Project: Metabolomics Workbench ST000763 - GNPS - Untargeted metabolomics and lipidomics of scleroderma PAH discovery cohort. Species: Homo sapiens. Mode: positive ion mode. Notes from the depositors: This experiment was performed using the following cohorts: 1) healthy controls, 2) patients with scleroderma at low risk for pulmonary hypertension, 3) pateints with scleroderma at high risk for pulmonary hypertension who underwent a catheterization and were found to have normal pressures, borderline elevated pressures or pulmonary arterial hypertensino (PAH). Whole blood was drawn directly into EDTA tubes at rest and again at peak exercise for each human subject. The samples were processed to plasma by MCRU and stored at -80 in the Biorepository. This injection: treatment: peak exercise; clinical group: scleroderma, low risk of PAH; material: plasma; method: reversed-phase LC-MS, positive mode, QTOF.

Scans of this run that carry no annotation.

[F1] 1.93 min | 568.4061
{"peakList": [[184.0735,11],[492.3432,7],[510.3546,100],[568.4073,15]]}

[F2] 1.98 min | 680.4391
{"peakList": [[88.1123,5],[104.1055,6],[149.1057,3],[150.1082,10],[184.0722,11],[192.1377,8],[473.2720,8],[510.3580,5],[517.2441,4],[532.3391,10],[540.3188,49],[540.8196,6],[607.4061,3],[620.1763,7],[620.2094,3],[620.2824,4],[622.4275,9],[663.3531,3],[663.4294,3],[663.4458,3],[663.4885,8],[680.4413,100]]}

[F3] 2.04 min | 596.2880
{"peakList": [[88.1131,33],[184.0740,2],[499.0918,1],[536.2319,1],[560.4698,3],[561.3875,2],[561.4693,5],[578.4759,5],[578.4971,4],[579.1610,2],[596.2900,100]]}

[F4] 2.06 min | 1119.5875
{"peakList": [[589.3274,100],[630.3776,6],[631.3802,12],[1119.5935,11]]}

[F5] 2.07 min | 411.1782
{"peakList": [[87.0481,3],[88.1107,4],[105.0683,3],[111.0452,3],[133.0647,53],[161.1339,3],[171.1125,3],[177.1143,4],[221.1378,7],[243.0962,6],[248.2723,3],[291.2212,6],[296.1807,12],[304.6936,15],[310.1743,10],[327.0816,5],[394.3391,4],[402.7979,4],[411.1796,100]]}

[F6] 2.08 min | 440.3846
{"peakList": [[89.0612,5],[90.0645,2],[91.0658,2],[133.0861,9],[134.0887,7],[135.0922,4],[151.0955,2],[152.1001,2],[177.1137,2],[178.1173,3],[239.1491,23],[240.1525,31],[241.1543,41],[319.1888,4],[387.3256,9],[405.3416,9],[423.3594,50],[440.3847,100]]}

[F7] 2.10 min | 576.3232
{"peakList": [[88.1136,50],[119.0860,15],[133.0648,3],[263.1286,7],[307.1174,2],[397.1997,7],[411.1791,3],[531.2746,39],[576.3226,100]]}

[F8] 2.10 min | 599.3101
{"peakList": [[69.0469,10],[111.0937,3],[119.0854,15],[133.0623,3],[219.1746,10],[263.1304,5],[397.1960,5],[411.1773,4],[470.2320,4],[531.2724,65],[599.3107,100]]}

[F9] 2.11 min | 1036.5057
{"peakList": [[397.2011,6],[531.2723,100],[548.2993,45],[1036.5057,33]]}

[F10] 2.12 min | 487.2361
{"peakList": [[69.0717,1],[149.0342,1],[151.0517,4],[217.0993,11],[235.1096,26],[281.0700,19],[469.2381,3],[487.2358,100]]}

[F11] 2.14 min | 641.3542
{"peakList": [[111.0925,66],[153.0606,3],[581.2697,5],[581.3607,4],[581.4283,3],[623.4019,3],[624.4384,3],[641.3517,100]]}

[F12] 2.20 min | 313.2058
{"peakList": [[91.0550,39],[149.0222,37],[205.0843,13],[295.1943,100],[313.2063,7]]}

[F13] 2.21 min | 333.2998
{"peakList": [[89.0593,26],[98.9860,12],[133.0786,10],[149.0589,25],[150.0596,11],[151.0980,100],[163.1468,7],[192.1062,16],[217.1552,13],[234.1097,22],[250.1497,5],[250.1977,18],[252.1931,9],[315.3040,16],[316.1215,16],[316.2558,26]]}

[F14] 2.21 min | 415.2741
{"peakList": [[295.1945,100],[355.2159,22],[355.2509,6]]}

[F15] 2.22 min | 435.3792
{"peakList": [[59.0633,28],[102.1275,8],[117.0070,7],[147.0222,7],[165.0348,5],[183.0381,18],[229.0025,38],[321.1428,8],[337.1777,6],[352.1897,6],[352.2100,9],[377.1829,9],[377.2011,5],[379.0945,11],[381.3134,6],[399.3222,30],[417.1512,8],[417.2709,6],[417.3343,35],[418.2026,6],[418.3389,7],[435.3824,100]]}

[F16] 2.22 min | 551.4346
{"peakList": [[119.0865,6],[295.1946,100],[534.2871,31],[551.4326,90]]}

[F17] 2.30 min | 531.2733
{"peakList": [[119.0860,43],[133.0651,9],[235.1494,3],[263.1276,7],[279.1194,3],[307.1186,5],[397.1961,8],[411.1781,7],[472.3070,11],[531.2728,100]]}

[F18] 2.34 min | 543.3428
{"peakList": [[59.0630,1],[86.0990,1],[104.1080,7],[162.9479,1],[240.0955,1],[323.2264,1],[329.2067,1],[330.2119,1],[341.3053,3],[447.2185,1],[459.2211,3],[472.4220,1],[503.2389,1],[504.8067,1],[506.2943,2],[506.3582,11],[508.4378,1],[513.8082,5],[514.3040,1],[526.4519,1],[541.6123,2],[543.3430,100]]}

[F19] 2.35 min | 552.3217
{"peakList": [[88.1139,21],[119.0865,1],[184.0751,5],[235.1474,2],[327.2885,1],[331.1419,2],[331.1568,2],[449.2511,4],[455.1349,3],[465.2256,2],[496.3390,2],[499.4040,2],[506.3727,1],[510.3506,1],[511.1923,5],[517.3921,1],[517.4231,3],[534.4598,1],[535.2933,6],[535.3248,1],[535.4130,3],[552.3246,100]]}

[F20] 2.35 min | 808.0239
{"peakList": [[487.2785,18],[546.3502,100],[808.0319,28]]}

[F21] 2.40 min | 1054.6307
{"peakList": [[524.3691,100],[546.3499,5],[1054.6415,21]]}

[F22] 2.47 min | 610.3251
{"peakList": [[277.2159,6],[279.2313,12],[295.2266,7],[297.2446,3],[327.2279,23],[328.2293,24],[403.3543,5],[547.4733,3],[557.4525,14],[575.4658,66],[593.4778,50],[610.3204,100]]}

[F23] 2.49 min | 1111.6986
{"peakList": [[473.3494,12],[474.3656,12],[475.2876,8],[475.3243,7],[475.3449,7],[475.3725,20],[545.4204,6],[546.3506,100],[617.4639,8],[637.3148,8],[659.2882,30],[660.2992,7],[736.4072,5],[737.4045,8],[1111.6827,56]]}

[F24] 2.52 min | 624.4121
{"peakList": [[59.0635,16],[88.1107,2],[184.0794,1],[186.0753,2],[370.1904,2],[417.3733,2],[553.4285,1],[553.4700,4],[561.4929,3],[570.4985,3],[571.4533,4],[571.4766,3],[589.4313,3],[607.3539,2],[607.4327,4],[607.4623,5],[607.4805,4],[624.4094,100]]}

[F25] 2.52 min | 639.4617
{"peakList": [[526.1832,8],[527.1860,24],[582.2476,20],[583.2480,100],[622.3126,13],[639.4536,14]]}

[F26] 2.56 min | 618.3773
{"peakList": [[88.1134,41],[531.2728,6],[618.3769,100]]}

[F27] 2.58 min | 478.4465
{"peakList": [[88.1138,81],[418.1847,9],[478.4459,100]]}

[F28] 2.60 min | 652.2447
{"peakList": [[184.0746,5],[321.2076,9],[579.2263,6],[592.4809,4],[635.2879,100]]}

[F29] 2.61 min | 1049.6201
{"peakList": [[413.2651,9],[413.3241,100],[659.2869,10]]}

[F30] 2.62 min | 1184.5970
{"peakList": [[397.2011,6],[531.2737,100],[548.3000,12],[637.3063,9],[1184.5968,43]]}

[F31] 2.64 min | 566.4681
{"peakList": [[88.1126,5],[167.1096,7],[251.1997,7],[279.2316,6],[295.2273,5],[377.3406,5],[405.3679,14],[407.3091,4],[449.3605,6],[465.3157,4],[495.4128,23],[513.4239,7],[513.4435,7],[525.2077,10],[525.2274,5],[531.4404,100],[549.4504,97],[566.4686,29]]}

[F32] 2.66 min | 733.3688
{"peakList": [[97.0774,33],[184.0696,5],[437.1951,10],[469.1123,10],[525.1802,17],[548.3566,4],[553.2554,8],[581.2418,26],[613.4346,3],[613.4678,3],[616.1805,4],[617.1718,5],[635.3929,3],[635.4537,8],[637.2967,9],[648.2822,3],[659.2854,5],[671.3785,8],[673.3762,5],[673.5131,7],[692.4013,5],[733.3683,100]]}

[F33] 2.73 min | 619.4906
{"peakList": [[88.1136,15],[89.1165,3],[339.2506,9],[532.2758,1],[619.4891,100]]}

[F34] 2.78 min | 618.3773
{"peakList": [[88.1138,56],[531.2724,6],[618.3759,100]]}

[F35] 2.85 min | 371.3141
{"peakList": [[55.0579,6],[59.0630,83],[88.1134,36],[101.0622,7],[102.1291,9],[111.0444,10],[129.0544,52],[147.0641,14],[204.9770,12],[224.1422,7],[241.1747,6],[259.2079,8],[267.0022,11],[268.2637,8],[284.1720,10],[288.1317,10],[310.3095,14],[326.3429,20],[354.1735,12],[354.3445,73],[355.0612,22],[371.3127,100]]}

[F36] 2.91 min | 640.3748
{"peakList": [[88.1144,2],[101.1097,1],[102.1281,22],[360.2091,1],[539.2441,1],[543.1108,1],[587.4940,3],[605.5031,2],[605.5239,3],[623.5233,5],[640.3762,100]]}

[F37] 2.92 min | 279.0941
{"peakList": [[88.1145,32],[98.9766,75],[121.0273,3],[149.0237,72],[158.9973,50],[159.0331,44],[201.0451,49],[205.0857,9],[219.0188,8],[219.0545,20],[219.0892,9],[279.0931,100]]}

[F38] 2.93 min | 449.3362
{"peakList": [[59.0630,100],[88.1132,6],[403.3370,4],[413.3104,4],[431.3395,6],[431.3623,9],[431.3979,11]]}

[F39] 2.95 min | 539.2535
{"peakList": [[88.1145,4],[159.0741,4],[159.0809,13],[175.0176,7],[184.0694,5],[223.1663,7],[224.1685,3],[279.2340,3],[373.0980,4],[458.4230,3],[468.3946,7],[479.1252,3],[479.2348,9],[483.1834,8],[486.3932,8],[504.4111,35],[521.4009,4],[522.4229,76],[539.2584,100]]}

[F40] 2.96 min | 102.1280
{"peakList": [[60.0478,43],[60.0844,33],[102.1293,100]]}

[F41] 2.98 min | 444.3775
{"peakList": [[59.0632,27],[88.1119,4],[185.1179,3],[233.1857,2],[236.2160,4],[315.1265,3],[315.1861,5],[324.2350,3],[345.3520,7],[363.3516,4],[381.3735,14],[390.3800,4],[399.2590,4],[408.3928,8],[409.3698,9],[426.3574,2],[426.4048,6],[427.2497,2],[427.3027,8],[427.3371,5],[427.3999,4],[444.3764,100]]}

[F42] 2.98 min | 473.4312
{"peakList": [[59.0635,10],[88.1134,89],[413.2663,24],[473.4308,100]]}

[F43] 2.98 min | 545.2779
{"peakList": [[183.0406,13],[229.0015,29],[379.1097,13],[435.1694,100],[545.2775,47]]}

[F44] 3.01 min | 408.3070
{"peakList": [[81.0209,5],[149.0229,100],[167.0326,13],[195.1219,6],[206.1546,6],[221.1756,29],[250.1777,45],[261.1535,8],[266.1735,18],[279.1602,12],[362.3065,11],[391.2869,58],[391.3478,6],[406.2880,8],[408.3079,63]]}

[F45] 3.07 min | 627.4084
{"peakList": [[219.1740,100],[434.3760,10],[444.3655,5],[567.1913,6],[574.4474,5],[610.3921,6],[610.4070,7]]}

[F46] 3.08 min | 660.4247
{"peakList": [[88.1130,9],[171.1001,4],[185.1575,2],[227.1274,4],[239.2312,2],[313.2771,3],[316.1807,4],[369.2106,3],[369.2306,9],[387.2375,20],[455.3694,10],[483.3627,13],[483.3860,1],[575.3002,2],[597.3788,4],[600.3546,2],[624.4557,3],[625.4239,2],[625.4683,36],[643.4703,28],[658.1885,6],[660.4227,100]]}

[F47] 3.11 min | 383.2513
{"peakList": [[323.2262,100],[383.2546,69]]}

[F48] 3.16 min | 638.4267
{"peakList": [[59.0629,11],[279.2248,1],[294.2171,1],[419.2329,1],[575.3976,1],[578.3085,1],[581.2390,1],[582.2367,2],[582.2585,1],[585.4756,1],[593.3470,1],[603.5142,2],[621.3036,8],[621.3383,1],[621.4946,1],[638.4224,100]]}

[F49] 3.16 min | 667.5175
{"peakList": [[309.2097,21],[323.2251,26],[383.2445,4],[607.4935,28],[667.5145,100]]}

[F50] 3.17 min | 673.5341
{"peakList": [[329.2424,100],[367.2798,18],[389.2631,5],[673.5317,59]]}

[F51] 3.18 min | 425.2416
{"peakList": [[80.9477,20],[237.1493,8],[239.1500,4],[323.2245,43],[324.2286,100],[342.2408,5],[343.1914,19],[365.2577,11],[367.2788,41],[384.2240,14],[384.2480,10],[384.2926,8],[425.2417,85]]}

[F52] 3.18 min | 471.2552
{"peakList": [[301.1404,2],[309.2512,2],[323.2188,2],[327.2874,5],[328.2917,38],[413.2597,12],[418.3853,4],[436.2891,17],[436.3897,10],[454.2975,7],[454.4326,2],[471.2554,100]]}

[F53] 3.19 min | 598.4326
{"peakList": [[219.1743,100],[220.1780,76],[581.3779,13]]}

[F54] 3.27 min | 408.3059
{"peakList": [[149.0235,100],[167.0339,17],[221.1753,6],[250.1782,8],[279.1589,11],[391.2850,61],[408.3109,9]]}

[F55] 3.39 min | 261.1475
{"peakList": [[88.1095,4],[98.9765,100],[99.9799,27],[102.1288,7],[107.0673,9],[140.0020,41],[141.0058,39],[158.9960,25],[159.0302,26],[160.0406,35],[177.0769,21],[202.1183,6]]}

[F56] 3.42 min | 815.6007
{"peakList": [[413.2657,100],[425.3236,18],[815.5936,49]]}

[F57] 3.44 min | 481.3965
{"peakList": [[59.0630,2],[88.1131,42],[89.1164,27],[90.1202,5],[267.1526,3],[413.2553,13],[413.2916,4],[421.2003,4],[463.3985,5],[464.1188,2],[464.3956,2],[481.3935,100]]}

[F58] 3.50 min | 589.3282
{"peakList": [[59.0635,13],[199.1420,1],[281.2440,1],[282.2449,2],[413.2645,1],[531.2695,1],[554.4786,1],[572.3265,1],[572.5010,3],[589.3257,100]]}

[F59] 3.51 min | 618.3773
{"peakList": [[88.1132,22],[228.2672,1],[531.2773,2],[618.3759,100]]}

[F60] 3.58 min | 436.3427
{"peakList": [[71.0876,4],[113.1308,3],[149.0231,48],[167.0347,11],[279.1553,9],[391.2826,58],[419.3686,13],[436.3385,100]]}
